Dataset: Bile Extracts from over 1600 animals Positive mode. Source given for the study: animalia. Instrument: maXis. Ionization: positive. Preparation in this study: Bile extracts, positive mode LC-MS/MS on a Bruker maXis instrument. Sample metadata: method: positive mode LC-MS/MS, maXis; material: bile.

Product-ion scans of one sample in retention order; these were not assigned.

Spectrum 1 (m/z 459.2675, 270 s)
BEGIN PEAKS
	459.2722;100
	457.2373;45
	456.2947;12
	456.2527;8
	145.1044;6
	181.0581;6
	399.1813;5
	186.0928;5
	351.1006;5
	175.0755;5
	207.1074;5
	457.1395;5
	304.2365;5
	302.1071;4
END PEAKS

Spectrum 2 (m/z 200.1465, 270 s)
BEGIN PEAKS
	200.1435;100
	170.0977;70
	171.1074;41
	172.1135;12
	175.0536;9
	157.0900;8
	143.0755;6
	157.0674;5
	156.0844;5
	132.0458;5
	158.0955;5
	168.0803;5
	168.0426;4
	174.0882;4
END PEAKS

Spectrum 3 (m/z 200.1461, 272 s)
BEGIN PEAKS
	200.1451;100
	170.0989;73
	171.1040;36
	157.0900;9
	172.1075;8
	158.0696;7
	175.0652;6
	143.0712;6
	158.0941;5
	118.0671;5
	119.0752;4
	106.0807;4
	142.9875;4
	172.0442;4
END PEAKS

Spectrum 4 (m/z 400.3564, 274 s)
BEGIN PEAKS
	400.3549;100
	133.1058;7
	186.1008;5
	263.1309;5
	145.1115;5
	171.1102;5
	215.1516;5
	147.1250;5
	385.2289;5
	398.2372;5
	157.1053;4
	183.1090;4
	269.1800;4
	110.0679;4
END PEAKS

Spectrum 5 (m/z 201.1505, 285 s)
BEGIN PEAKS
	170.0991;100
	171.1091;43
	201.1489;20
	157.0966;15
	172.1088;13
	143.0807;10
	123.1186;10
	105.0669;8
	158.0617;7
	175.0689;6
	95.0960;6
	128.9568;6
	97.0711;6
	104.0530;5
END PEAKS

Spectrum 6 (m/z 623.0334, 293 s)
BEGIN PEAKS
	540.0046;100
	623.0285;89
	477.9877;42
	558.0174;39
	393.9718;28
	475.9935;26
	455.9845;20
	413.9760;20
	541.0095;17
	415.9751;17
	331.9568;14
	289.9464;10
	351.9597;9
	329.9618;9
END PEAKS

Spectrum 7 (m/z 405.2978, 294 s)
BEGIN PEAKS
	369.2780;100
	213.1652;46
	147.1205;34
	145.1053;28
	159.1205;28
	337.2518;26
	199.1507;23
	370.2794;22
	185.1340;22
	161.1361;20
	189.1328;19
	319.2427;18
	227.1821;18
	241.1949;18
END PEAKS

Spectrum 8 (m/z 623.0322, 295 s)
BEGIN PEAKS
	540.0052;100
	623.0302;87
	477.9877;44
	558.0167;33
	393.9729;24
	455.9902;23
	475.9911;18
	413.9777;14
	331.9539;13
	541.0101;11
	415.9704;10
	457.9874;7
	351.9627;6
	274.9380;5
END PEAKS

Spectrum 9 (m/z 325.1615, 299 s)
BEGIN PEAKS
	325.1622;100
	251.0473;9
	233.0362;7
	153.0722;6
	323.1398;5
	133.1040;5
	152.0675;4
	163.0647;3
	171.0805;3
	188.0752;3
	109.1149;3
	215.0270;3
	234.0380;3
	125.0250;3
END PEAKS

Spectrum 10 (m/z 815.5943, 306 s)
BEGIN PEAKS
	357.2776;100
	369.2784;66
	387.2875;56
	358.2824;30
	405.2621;23
	341.2491;21
	370.2818;20
	385.2728;19
	359.2573;17
	403.2805;16
	388.2906;12
	353.2464;12
	371.2585;12
	249.1859;12
END PEAKS

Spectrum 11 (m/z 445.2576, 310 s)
BEGIN PEAKS
	445.2519;100
	443.2651;60
	119.0906;14
	189.1334;12
	221.1346;10
	345.2086;9
	115.0818;9
	442.2620;8
	121.1015;8
	204.0955;8
	427.2232;7
	199.1470;7
	171.1226;7
	97.0751;7
END PEAKS

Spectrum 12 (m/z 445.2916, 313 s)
BEGIN PEAKS
	443.2722;100
	445.2892;86
	442.2678;11
	147.1206;11
	159.1176;10
	355.2675;9
	211.1568;8
	211.1394;8
	395.2220;8
	159.0862;7
	305.2183;7
	199.1533;7
	109.1061;7
	393.2661;6
END PEAKS

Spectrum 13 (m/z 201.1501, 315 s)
BEGIN PEAKS
	170.1003;100
	171.1024;54
	201.1487;13
	172.1123;10
	175.0684;9
	109.1072;9
	95.0897;8
	119.0718;7
	158.0645;7
	143.0688;7
	145.0933;7
	117.0718;6
	109.0713;6
	144.0735;6
END PEAKS

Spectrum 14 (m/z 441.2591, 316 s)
BEGIN PEAKS
	441.2610;100
	369.2792;20
	439.2469;15
	161.1366;14
	147.1212;10
	370.2878;10
	107.0920;9
	367.2645;9
	159.1075;8
	251.1477;7
	105.0749;7
	355.2556;6
	197.1320;6
	171.1231;6
END PEAKS

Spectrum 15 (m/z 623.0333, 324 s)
BEGIN PEAKS
	540.0043;100
	623.0320;87
	477.9880;42
	558.0164;31
	475.9928;25
	393.9724;24
	455.9861;22
	415.9678;14
	331.9560;13
	413.9728;13
	541.0102;12
	457.9810;10
	351.9635;9
	289.9456;8
END PEAKS

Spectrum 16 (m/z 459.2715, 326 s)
BEGIN PEAKS
	459.2684;100
	457.2494;74
	159.1250;16
	147.1188;14
	183.1143;13
	160.1205;13
	383.2563;13
	353.2569;10
	157.1043;9
	335.2305;9
	175.1526;8
	145.1033;8
	117.0737;8
	441.2382;8
END PEAKS

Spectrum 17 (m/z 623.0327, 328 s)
BEGIN PEAKS
	540.0075;100
	623.0330;100
	477.9883;37
	558.0157;36
	475.9925;22
	393.9691;21
	455.9796;16
	413.9740;15
	331.9533;13
	415.9679;13
	541.0167;12
	478.9864;7
	289.9377;7
	290.9294;6
END PEAKS

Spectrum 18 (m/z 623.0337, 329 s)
BEGIN PEAKS
	623.0311;100
	540.0071;83
	477.9879;34
	558.0141;33
	475.9918;26
	455.9866;21
	393.9724;21
	415.9741;16
	413.9780;15
	331.9560;11
	541.0010;9
	620.3213;8
	351.9567;7
	289.9424;6
END PEAKS

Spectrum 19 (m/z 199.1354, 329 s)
BEGIN PEAKS
	170.1003;100
	171.1058;68
	172.1156;35
	109.0740;19
	133.0952;12
	157.0742;12
	105.0435;11
	139.0105;10
	177.0685;9
	97.0715;9
	95.0553;9
	158.0477;9
	158.0707;9
END PEAKS

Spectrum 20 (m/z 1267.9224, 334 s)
BEGIN PEAKS
	387.2871;100
	388.2917;26
	369.2777;25
	423.3080;23
	405.2984;14
	653.4377;13
	653.9350;8
	370.2821;7
	424.3136;6
	445.2921;6
	406.2991;4
	355.2623;4
	337.2499;4
	389.2956;4
END PEAKS

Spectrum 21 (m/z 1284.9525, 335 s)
BEGIN PEAKS
	445.2912;100
	387.2877;74
	423.3082;38
	388.2923;21
	446.2948;15
	441.2593;15
	369.2776;14
	405.2992;12
	424.3112;12
	463.3036;12
	653.4360;11
	867.6018;11
	443.2709;10
	653.9389;9
END PEAKS

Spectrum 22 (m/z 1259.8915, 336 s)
BEGIN PEAKS
	445.2910;100
	446.2947;27
	463.3041;15
	867.5953;8
	443.2714;6
	868.6072;5
	447.2987;5
	387.2879;4
	464.3052;4
END PEAKS

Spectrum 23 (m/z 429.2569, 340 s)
BEGIN PEAKS
	429.2585;100
	427.2469;45
	121.1059;12
	159.1240;8
	197.1373;8
	427.1538;6
	224.1036;6
	173.1361;6
	95.0904;6
	161.1292;5
	211.1553;5
	370.2787;5
	228.1500;5
	231.0980;5
END PEAKS

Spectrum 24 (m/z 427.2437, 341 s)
BEGIN PEAKS
	427.2428;100
	370.2811;6
	147.1230;4
	159.1212;4
	148.1234;3
	177.1316;3
	160.1214;3
	161.1369;3
	163.1177;3
	425.2056;3
	133.1067;3
	121.1058;3
	135.1210;2
	338.2620;2
END PEAKS

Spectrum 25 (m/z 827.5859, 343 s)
BEGIN PEAKS
	369.2774;100
	387.2867;73
	370.2816;27
	337.2554;19
	249.1846;19
	355.2561;15
	388.2940;14
	357.2762;12
	388.2598;11
	427.2476;9
	213.1657;9
	443.2691;8
	319.2411;8
	405.2628;8
END PEAKS

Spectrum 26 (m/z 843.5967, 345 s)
BEGIN PEAKS
	403.2820;100
	385.2716;75
	369.2776;54
	353.2461;52
	387.2864;40
	404.2867;31
	335.2361;31
	357.2780;23
	386.2759;22
	367.2628;20
	354.2505;18
	370.2810;17
	388.2910;11
	355.2599;11
END PEAKS

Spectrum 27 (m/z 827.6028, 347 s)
BEGIN PEAKS
	403.2808;100
	385.2719;91
	371.2935;89
	353.2485;78
	369.2747;63
	383.2963;57
	387.2869;50
	401.3026;49
	335.2384;40
	404.2858;31
	357.2776;29
	337.2516;28
	355.2633;27
	372.2938;24
END PEAKS

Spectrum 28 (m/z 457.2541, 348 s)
BEGIN PEAKS
	457.2539;100
	383.2892;2
	455.2786;2
	384.2956;1
	159.1187;1
	161.1393;1
	213.1622;1
	355.2594;1
	441.2605;1
	337.2515;1
	401.3040;1
	147.1219;1
	121.1068;1
	187.1553;1
END PEAKS

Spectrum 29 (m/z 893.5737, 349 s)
BEGIN PEAKS
	459.3056;100
	457.2543;72
	460.3100;22
	458.2580;19
	477.3169;12
	475.2653;3
	401.3054;3
	478.3214;3
	461.3127;3
	383.2944;2
END PEAKS

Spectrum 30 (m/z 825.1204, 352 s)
BEGIN PEAKS
	371.2934;100
	429.2963;85
	372.2970;28
	430.3006;26
	411.2867;11
	389.3048;7
	401.3033;5
	373.2991;5
	235.1714;4
	431.3031;4
	387.2888;4
	412.2894;3
	383.2921;3
	339.2682;3
END PEAKS

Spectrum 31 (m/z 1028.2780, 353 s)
BEGIN PEAKS
	371.2932;100
	429.2962;95
	372.2969;28
	430.2995;28
	389.3038;21
	411.2855;12
	621.4594;8
	621.9617;7
	418.3058;7
	390.3079;6
	431.3027;5
	373.2993;4
	418.8062;4
	622.4651;3
END PEAKS

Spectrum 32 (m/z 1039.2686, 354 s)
BEGIN PEAKS
	429.2964;100
	430.2994;27
	371.2926;16
	632.4513;13
	632.9539;11
	429.7990;7
	459.3050;6
	633.4543;5
	372.2966;4
	431.3031;4
	389.3045;3
	445.2914;3
END PEAKS

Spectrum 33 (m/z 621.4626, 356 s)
BEGIN PEAKS
	371.2938;100
	429.2966;96
	372.2970;31
	540.0076;29
	430.3022;28
	477.9903;13
	411.2846;11
	161.1370;10
	235.1698;8
	558.0173;7
	289.2170;7
	175.1516;7
	339.2665;6
	431.2990;5
END PEAKS

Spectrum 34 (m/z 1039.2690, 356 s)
BEGIN PEAKS
	429.2965;100
	430.3008;27
	371.2939;22
	459.2750;8
	632.4531;7
	632.9570;7
	372.2965;6
	431.3039;4
	429.7987;4
	389.3029;4
	445.2900;4
	633.4570;3
END PEAKS

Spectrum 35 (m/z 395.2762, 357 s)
BEGIN PEAKS
	395.2755;100
	291.1931;21
	393.2285;19
	221.1222;9
	365.2224;8
	175.1125;8
	185.1402;8
	393.2761;7
	174.1431;6
	257.0501;6
	201.1109;6
	145.0976;6
	229.1577;5
	115.0782;5
END PEAKS

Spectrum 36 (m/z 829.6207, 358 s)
BEGIN PEAKS
	371.2932;100
	369.2788;96
	387.2893;67
	372.2964;36
	395.2766;34
	401.2695;22
	370.2808;21
	388.2910;21
	337.2524;18
	441.2600;18
	425.2628;17
	161.1373;16
	263.2032;14
	355.2614;14
END PEAKS

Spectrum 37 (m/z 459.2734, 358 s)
BEGIN PEAKS
	457.2616;100
	459.2738;96
	383.2971;22
	159.1217;21
	133.1051;18
	147.1286;16
	145.0689;15
	121.1086;14
	177.1350;14
	441.2405;12
	135.1209;12
	197.1421;12
	173.1384;11
	187.1527;11
END PEAKS

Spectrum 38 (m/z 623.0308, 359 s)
BEGIN PEAKS
	540.0052;100
	623.0340;87
	477.9912;46
	558.0192;41
	393.9679;24
	475.9939;23
	331.9523;16
	455.9819;15
	371.2931;15
	415.9649;15
	413.9746;14
	541.0052;12
	429.2936;11
	351.9616;10
END PEAKS

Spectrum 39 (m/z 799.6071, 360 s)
BEGIN PEAKS
	371.2921;100
	357.2763;51
	372.2968;29
	161.1363;14
	358.2793;13
	235.1693;9
	325.2530;8
	175.1505;8
	339.2664;7
	221.1570;6
	189.1647;6
	135.1216;6
	201.1661;6
	289.2130;5
END PEAKS

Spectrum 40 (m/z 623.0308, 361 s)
BEGIN PEAKS
	623.0297;100
	540.0067;84
	477.9852;35
	558.0181;24
	427.2772;23
	475.9887;22
	393.9709;20
	455.9849;19
	541.0022;14
	415.9665;12
	413.9727;12
	331.9533;9
	351.9615;9
	289.9414;9
END PEAKS

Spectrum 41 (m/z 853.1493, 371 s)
BEGIN PEAKS
	443.3103;100
	385.3088;92
	427.2808;75
	433.2549;57
	447.2688;53
	445.2899;34
	428.2811;32
	429.2887;32
	444.3156;28
	387.2865;26
	386.3123;23
	446.2950;15
	448.2735;14
	455.2357;12
END PEAKS

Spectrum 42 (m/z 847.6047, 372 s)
BEGIN PEAKS
	443.3102;100
	427.2802;91
	445.2895;78
	441.2597;49
	387.2867;41
	455.2397;27
	444.3122;27
	428.2827;25
	385.3073;21
	447.2723;20
	446.2943;17
	442.2602;13
	388.2899;12
	386.3127;11
END PEAKS

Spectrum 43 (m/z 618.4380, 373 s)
BEGIN PEAKS
	387.2878;100
	388.2919;30
	427.2778;21
	445.2914;14
	385.3091;8
	540.0068;6
	389.2965;6
	428.2862;5
	371.2923;4
	369.2790;3
	386.3145;3
	446.2935;3
	355.2583;2
	405.2922;2
END PEAKS

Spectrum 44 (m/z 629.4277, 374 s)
BEGIN PEAKS
	427.2786;100
	445.2890;84
	387.2884;74
	428.2819;32
	446.2945;28
	388.2905;26
	385.3115;18
	386.3113;8
	468.3046;8
	443.3145;7
	429.2953;6
	405.2918;5
	627.3603;5
	161.1349;4
END PEAKS

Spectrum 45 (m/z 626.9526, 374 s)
BEGIN PEAKS
	427.2792;100
	387.2890;97
	445.2897;72
	385.3063;35
	388.2904;30
	428.2813;28
	446.2942;19
	624.0358;17
	386.3091;14
	443.3152;7
	339.2706;7
	625.3552;6
	429.2908;5
	249.1806;5
END PEAKS

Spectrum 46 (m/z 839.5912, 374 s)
BEGIN PEAKS
	427.2798;100
	445.2911;84
	443.3132;54
	387.2879;31
	385.3075;29
	428.2820;26
	446.2959;24
	444.3149;16
	433.2582;11
	405.2986;9
	441.2581;9
	388.2944;8
	386.3096;8
	429.2877;7
END PEAKS

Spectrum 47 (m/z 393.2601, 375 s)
BEGIN PEAKS
	393.2564;100
	293.1730;35
	391.2423;11
	149.0249;10
	209.1153;9
	131.0912;7
	294.1835;6
	263.1311;6
	247.1396;6
	391.1984;5
	201.1168;5
	135.1242;4
	207.1338;4
	115.0634;4
END PEAKS

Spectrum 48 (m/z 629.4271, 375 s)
BEGIN PEAKS
	427.2787;100
	445.2935;66
	387.2897;42
	428.2852;27
	446.2969;16
	388.2935;16
	385.3134;10
	627.3876;8
	627.3209;7
	468.3075;6
	447.2755;5
	429.2630;5
	429.3049;5
	369.2721;5
END PEAKS

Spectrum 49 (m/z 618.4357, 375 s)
BEGIN PEAKS
	387.2894;100
	388.2926;34
	427.2775;23
	540.0056;17
	445.2872;15
	428.2847;8
	477.9877;7
	369.2813;6
	385.3126;6
	371.2921;6
	389.2886;6
	386.3198;4
	539.9258;4
	475.9958;4
END PEAKS

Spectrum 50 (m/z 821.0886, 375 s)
BEGIN PEAKS
	387.2877;100
	427.2793;41
	445.2904;24
	388.2932;23
	385.3087;21
	405.2964;16
	428.2831;13
	371.2942;12
	446.2921;8
	429.2794;7
	406.3038;6
	389.2987;4
	385.2132;3
	468.3096;3
END PEAKS

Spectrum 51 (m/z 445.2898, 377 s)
BEGIN PEAKS
	387.2876;100
	388.2923;19
	159.1205;11
	387.2172;9
	369.2775;8
	199.1520;8
	161.1334;8
	337.2542;8
	445.2929;7
	389.2959;6
	147.1213;6
	355.2685;6
	175.1135;6
	177.1332;6
END PEAKS

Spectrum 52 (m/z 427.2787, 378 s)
BEGIN PEAKS
	425.2619;100
	427.2761;52
	177.1286;7
	147.1115;6
	425.1343;6
	133.1036;6
	393.2601;6
	121.1008;6
	225.1516;5
	161.1350;5
	387.2781;5
	361.2237;4
	239.1828;4
	163.1160;4
END PEAKS

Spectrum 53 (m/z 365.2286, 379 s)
BEGIN PEAKS
	365.2242;100
	363.1484;10
	143.0895;9
	363.2347;8
	206.1304;7
	147.1202;6
	205.1101;6
	145.1033;6
	141.0760;6
	211.1437;6
	287.1561;6
	206.0910;5
	252.1889;5
	165.1287;5
END PEAKS

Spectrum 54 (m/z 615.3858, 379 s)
BEGIN PEAKS
	211.0969;100
	615.3855;58
	427.2841;18
	428.2819;7
	212.0968;5
	211.0408;4
	425.2694;4
	613.3626;3
	613.3057;3
	387.2788;2
	225.0746;2
	577.2939;2
END PEAKS

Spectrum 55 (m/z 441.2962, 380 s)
BEGIN PEAKS
	441.2953;100
	439.2485;9
	161.1369;9
	133.1073;5
	199.1222;5
	109.0700;5
	147.1225;5
	385.2674;4
	175.1139;4
	215.1846;4
	171.1255;4
	173.1377;4
	121.0772;4
	179.0984;3
END PEAKS

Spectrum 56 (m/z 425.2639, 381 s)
BEGIN PEAKS
	425.2676;100
	147.1211;19
	161.1361;15
	369.2758;14
	423.2469;13
	159.1212;11
	135.1219;11
	423.2252;10
	173.1304;10
	213.1737;9
	175.1542;9
	105.0787;8
	119.0912;8
	227.1494;8
END PEAKS

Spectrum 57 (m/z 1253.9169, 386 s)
BEGIN PEAKS
	441.2949;100
	429.2958;55
	442.2984;29
	430.2993;15
	447.3059;12
	443.2969;7
	445.2874;5
	448.3096;3
	459.3072;3
END PEAKS

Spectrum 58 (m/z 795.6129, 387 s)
BEGIN PEAKS
	371.2919;100
	372.2973;33
	351.2476;21
	471.2717;21
	387.2177;13
	349.2324;9
	373.2720;8
	339.2686;8
	161.1377;7
	355.2628;6
	387.2903;6
	201.1649;6
	195.1407;5
	209.1551;5
END PEAKS

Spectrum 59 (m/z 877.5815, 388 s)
BEGIN PEAKS
	471.2699;100
	472.2741;30
	473.2834;19
	469.2589;7
	489.2838;4
	474.2849;4
	429.2950;4
	470.2567;2
END PEAKS

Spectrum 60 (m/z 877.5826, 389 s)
BEGIN PEAKS
	471.2696;100
	473.2841;32
	472.2747;28
	429.2943;6
	474.2887;6
	469.2563;4
	430.3006;2
END PEAKS

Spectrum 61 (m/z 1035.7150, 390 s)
BEGIN PEAKS
	629.4006;100
	630.4045;40
	631.4081;11
	429.2956;7
	225.1118;6
	371.2932;4
	226.9557;3
	427.2802;3
	615.3807;3
	447.3115;3
	632.4000;2
	627.3317;2
END PEAKS

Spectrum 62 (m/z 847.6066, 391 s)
BEGIN PEAKS
	429.2956;100
	441.2945;26
	430.2995;25
	447.3081;21
	459.3072;17
	401.3035;13
	445.2899;13
	427.2786;11
	442.2961;8
	448.3082;7
	371.2971;5
	443.2706;5
	431.3022;5
	402.3095;4
END PEAKS

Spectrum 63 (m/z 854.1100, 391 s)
BEGIN PEAKS
	401.3025;100
	441.2959;87
	459.3057;67
	429.2961;64
	445.2904;62
	402.3077;26
	430.3005;23
	442.2984;22
	419.3106;21
	371.2927;21
	446.2930;18
	460.3141;17
	443.2781;16
	447.3071;14
END PEAKS

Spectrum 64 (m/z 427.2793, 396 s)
BEGIN PEAKS
	425.2637;100
	427.2790;78
END PEAKS

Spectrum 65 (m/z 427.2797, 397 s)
BEGIN PEAKS
	427.2783;100
	425.2652;70
	347.2575;5
	147.1216;4
	109.1059;2
	425.1421;2
	159.1188;2
	121.1065;2
	337.2476;2
	175.1169;1
	137.0939;1
END PEAKS

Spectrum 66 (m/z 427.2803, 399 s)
BEGIN PEAKS
	427.2778;100
	425.2651;94
	369.2774;5
	215.1840;4
	371.2850;4
	135.1198;4
	347.2474;3
	175.1494;3
	159.1181;3
	145.1045;3
	199.1110;3
	425.1448;3
	147.0760;3
	147.1192;2
END PEAKS

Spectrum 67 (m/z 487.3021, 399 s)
BEGIN PEAKS
	487.3011;100
	443.3034;8
	485.2849;6
	444.3121;5
	427.2848;4
	425.2545;2
	485.2266;2
	201.1290;2
	388.2799;2
	397.2072;2
	461.2676;2
	451.2225;2
	119.0662;2
	484.2737;2
END PEAKS

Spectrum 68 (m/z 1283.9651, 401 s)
BEGIN PEAKS
	443.3114;100
	444.3148;28
	461.3218;18
	462.3255;6
	445.3170;5
END PEAKS

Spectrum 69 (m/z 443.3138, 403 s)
BEGIN PEAKS
	441.2608;100
	135.1233;12
	147.1185;9
	432.2526;7
	163.1113;7
	261.2195;7
	403.3198;7
	193.1604;6
	185.1332;6
	187.1126;6
	181.1316;6
	241.1946;6
	413.2403;6
	145.1044;6
END PEAKS

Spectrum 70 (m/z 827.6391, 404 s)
BEGIN PEAKS
	385.3087;100
	371.2923;84
	386.3091;29
	372.2968;25
	184.0756;22
	387.2910;22
	339.2676;17
	355.2639;17
	485.2893;13
	161.1366;12
	201.1661;11
	215.1834;11
	365.2651;10
	369.2763;9
END PEAKS

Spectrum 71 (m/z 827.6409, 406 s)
BEGIN PEAKS
	385.3090;100
	371.2937;96
	184.0773;39
	386.3112;26
	372.2985;23
	387.2901;21
	201.1660;16
	339.2702;16
	209.1558;13
	175.1522;11
	215.1849;10
	369.2754;10
	223.1712;9
	365.2711;8
END PEAKS

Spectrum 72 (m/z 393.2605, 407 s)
BEGIN PEAKS
	393.2607;100
	225.1128;20
	391.2399;13
	372.2938;7
	184.0850;6
	161.1325;5
	279.1561;5
	101.0692;4
	105.0777;4
	239.1282;4
	121.1040;4
	134.1039;4
	147.0901;4
	119.0509;3
END PEAKS

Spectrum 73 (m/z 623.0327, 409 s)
BEGIN PEAKS
	540.0062;100
	623.0336;90
	477.9892;34
	558.0185;29
	475.9926;25
	455.9892;22
	415.9694;21
	393.9682;21
	620.4398;17
	619.4394;16
	413.9751;14
	331.9532;12
	621.3583;8
	349.9644;7
END PEAKS

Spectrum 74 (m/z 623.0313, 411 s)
BEGIN PEAKS
	623.0333;100
	540.0054;94
	477.9865;31
	558.0142;28
	475.9933;22
	455.9860;20
	393.9679;18
	331.9556;16
	413.9746;14
	415.9742;13
	541.0096;13
	289.9413;9
	351.9517;9
	619.4342;8
END PEAKS

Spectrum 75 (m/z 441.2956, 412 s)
BEGIN PEAKS
	441.2959;100
	439.2782;64
	199.1552;2
	159.1245;2
	337.2534;2
	217.1643;2
	383.2886;1
	357.2792;1
	109.1064;1
END PEAKS

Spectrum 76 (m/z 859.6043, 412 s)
BEGIN PEAKS
	441.2942;100
	439.2814;73
	443.2757;53
	442.2996;30
	440.2853;26
	444.2804;13
	184.0780;4
	371.2863;3
	355.2662;3
	439.1639;3
	437.2697;2
	445.2912;2
END PEAKS

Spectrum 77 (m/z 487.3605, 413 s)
BEGIN PEAKS
	487.3582;100
	443.2780;10
	485.2944;6
	444.2746;3
	157.0446;2
	187.1432;2
	159.1120;2
	471.2818;2
	429.2885;2
	445.2717;2
	177.1250;2
	109.1006;2
	121.1042;2
	97.1025;2
END PEAKS

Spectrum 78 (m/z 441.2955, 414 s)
BEGIN PEAKS
	441.2928;100
	439.2799;82
	175.1531;6
	159.1215;5
	217.1530;5
	121.1094;5
	225.1159;5
	173.1278;4
	331.2501;4
	215.1486;4
	148.1216;4
	235.1680;4
	209.0921;4
	213.1146;4
END PEAKS

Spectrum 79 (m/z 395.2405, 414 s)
BEGIN PEAKS
	395.2390;100
	393.2603;64
	393.2091;20
	225.1093;14
	335.2488;14
	121.1064;12
	215.1446;8
	133.1071;8
	119.0903;8
	253.1336;7
	95.0924;7
	177.1271;6
	184.0753;6
	151.0894;6
END PEAKS

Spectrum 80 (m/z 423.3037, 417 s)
BEGIN PEAKS
	423.3050;100
	421.2575;7
	209.1158;6
	133.1084;6
	159.1183;6
	201.1660;5
	147.1221;5
	369.2788;5
	135.1230;5
	207.1389;4
	145.1075;4
	105.0751;4
	187.1136;4
	199.1504;3
END PEAKS

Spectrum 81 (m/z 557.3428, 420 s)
BEGIN PEAKS
	169.0499;100
	557.3424;76
	555.3442;11
	555.3790;10
	170.0485;9
	167.0695;8
	487.3116;6
	554.3039;5
	135.0473;4
	183.0688;4
	554.3744;4
	441.3042;4
	140.0717;4
	411.2940;4
END PEAKS

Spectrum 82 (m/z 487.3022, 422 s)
BEGIN PEAKS
	487.2995;100
	485.3045;4
	215.1902;3
	455.2802;3
	233.1452;2
	423.2716;2
	205.1340;2
	215.1421;2
	297.2150;2
	299.2021;2
	295.1300;2
	484.2719;2
	107.0864;2
	153.0773;2
END PEAKS

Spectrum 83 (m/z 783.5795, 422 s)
BEGIN PEAKS
	184.0768;100
	355.2614;87
	357.2782;69
	469.2882;52
	373.2721;33
	335.2551;30
	358.2799;24
	367.2795;23
	356.2682;16
	470.2950;16
	195.1381;13
	337.2578;12
	471.2791;10
	185.0709;10
END PEAKS

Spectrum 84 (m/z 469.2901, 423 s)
BEGIN PEAKS
	469.2926;100
	355.2640;3
	467.3303;3
	171.1221;3
	359.2183;3
	334.2306;3
	467.2704;3
	174.1405;2
	339.2242;2
	439.2749;2
	435.2758;2
	195.1436;2
	255.1075;2
	303.2209;2
END PEAKS

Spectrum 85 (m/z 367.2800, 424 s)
BEGIN PEAKS
	365.2643;100
	333.2413;5
	161.1332;4
	105.0779;3
	199.1481;3
	213.1669;3
	133.1086;3
END PEAKS

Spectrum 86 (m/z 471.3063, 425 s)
BEGIN PEAKS
	471.3018;100
	439.2797;67
	469.2906;35
	440.2754;18
	340.2195;5
	441.2447;4
	439.1888;4
	162.0566;4
	175.0821;4
	108.0620;4
	197.1359;4
	361.2243;4
	440.2218;4
	289.1858;4
END PEAKS

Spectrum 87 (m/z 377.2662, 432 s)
BEGIN PEAKS
	377.2681;100
	161.1409;51
	195.1383;45
	275.1214;39
	187.1552;38
	121.1113;36
	131.0860;34
	175.1470;32
	375.2553;31
	217.1992;29
	259.1780;29
	225.1286;28
	147.1208;26
	201.1355;26
END PEAKS

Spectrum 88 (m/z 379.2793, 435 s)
BEGIN PEAKS
	379.2814;100
	377.2614;14
	377.2290;11
	335.2577;6
	131.0894;5
	144.1074;5
	319.2229;5
	183.1259;5
	205.1560;4
	215.1905;4
	135.1220;4
	121.1072;4
	313.0714;4
END PEAKS

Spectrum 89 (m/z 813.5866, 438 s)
BEGIN PEAKS
	369.2779;100
	387.2878;89
	355.2600;49
	184.0758;39
	373.2729;29
	370.2804;26
	337.2499;24
	388.2914;19
	501.3183;19
	356.2654;12
	338.2559;9
	371.2909;9
	374.2779;9
	159.1206;9
END PEAKS

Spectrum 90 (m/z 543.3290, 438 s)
BEGIN PEAKS
	155.0355;100
	543.3306;46
	411.2859;36
	412.2850;8
	427.2770;6
	541.3445;5
	501.3153;5
	153.0534;4
	215.1834;3
	541.3027;3
	369.2755;3
	156.0374;3
	355.2666;3
	201.1689;2
END PEAKS

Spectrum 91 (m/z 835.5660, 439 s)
BEGIN PEAKS
	835.5742;100
	184.0757;50
	833.5497;32
	371.2911;24
	427.2697;12
	832.5273;11
	429.2950;10
	163.1544;10
	379.2849;10
	371.2274;9
	831.4965;8
	372.2864;8
	832.5739;7
	149.1413;7
END PEAKS
